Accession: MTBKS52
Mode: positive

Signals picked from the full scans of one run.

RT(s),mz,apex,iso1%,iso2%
462,277.083,1.8e1,-,-
462,269.096,9.3e1,-,-
462,110.020,4.4e1,-,-
462,133.100,1.0e1,-,-
462,157.043,9.4e0,-,-
463,102.017,1.1e1,-,-
463,199.976,5.1e0,-,-
463,100.512,2.2e1,-,-
463,101.050,9.1e0,-,-
464,119.081,1.5e1,-,-
464,142.995,7.1e0,-,-
465,128.953,2.8e1,-,-
465,101.063,1.0e1,-,-
467,241.891,1.7e1,-,-
468,182.989,3.0e1,-,-
468,172.986,1.9e1,-,-
468,202.947,7.1e0,-,-
468,139.989,1.4e1,-,-
469,126.984,7.1e0,-,-
469,174.956,4.1e0,-,-
469,130.009,1.7e1,-,-
469,148.982,4.1e0,-,-
470,258.897,2.0e1,-,-
471,111.524,2.4e1,-,-
471,142.965,1.1e1,-,-
471,102.089,5.2e0,-,-
471,113.969,4.4e1,-,-
472,102.030,1.7e1,-,-
472,111.983,1.3e1,-,-
473,169.973,2.1e1,-,-
474,112.522,1.7e1,-,-
474,156.977,3.1e1,-,-
475,201.033,1.3e1,-,-
475,125.984,5.1e0,-,-
475,139.040,1.1e1,-,-
475,210.941,8.1e0,-,-
476,113.022,1.3e1,-,-
476,111.518,1.9e1,-,-
478,100.512,1.9e1,-,-
478,176.978,6.1e0,-,-
478,638.256,7.1e1,-,-
479,636.251,2.7e1,-,-
480,101.072,9.1e0,-,-
480,114.019,4.1e0,-,-
481,110.023,6.1e1,-,-
482,149.949,2.1e1,-,-
482,143.961,1.7e1,-,-
482,637.251,9.4e0,-,-
482,112.020,7.4e1,-,-
482,303.916,1.7e1,-,-
482,111.817,3.4e0,-,-
483,154.986,1.7e1,-,-
483,113.018,1.5e1,-,-
484,130.014,1.6e1,-,-
484,141.967,6.2e1,-,-
484,173.002,1.2e1,-,-
485,117.946,9.1e0,-,-
486,101.052,1.0e1,-,-
486,111.523,2.1e1,-,-
487,505.235,7.1e0,-,-
487,115.958,5.7e0,-,-
487,139.025,2.0e1,-,-
488,155.009,2.1e1,-,-
488,129.054,6.8e0,-,-
488,258.906,1.8e1,-,-
488,129.049,9.1e0,-,-
489,149.036,1.3e1,-,-
489,114.020,7.4e0,-,-
490,100.514,2.2e1,-,-
490,147.977,1.0e1,-,-
490,102.014,1.0e1,-,-
491,113.024,1.5e1,-,-
491,160.993,1.0e1,-,-
492,101.042,1.0e1,-,-
492,102.514,5.1e0,-,-
492,109.023,4.1e0,-,-
493,112.022,7.3e1,-,-
493,113.016,1.5e1,-,-
493,146.970,6.1e0,-,-
493,275.879,6.1e0,-,-
494,184.986,3.9e1,-,-
494,115.967,1.0e1,-,-
494,391.269,3.1e0,-,-
497,112.018,8.0e1,-,-
497,102.030,1.8e1,-,-
498,143.963,2.1e1,-,-
498,201.017,1.9e1,-,-
498,130.015,1.7e1,-,-
498,114.968,8.7e0,-,-
499,156.977,3.1e1,-,-
499,111.518,2.1e1,-,-
499,201.025,2.0e1,-,-
499,112.965,1.5e1,-,-
500,110.023,5.4e1,-,-
501,112.021,7.7e1,-,-
501,241.891,2.0e1,-,-
501,124.957,6.1e0,-,-
502,139.030,1.6e1,-,-
502,158.013,2.9e1,-,-
503,128.966,2.7e1,-,-
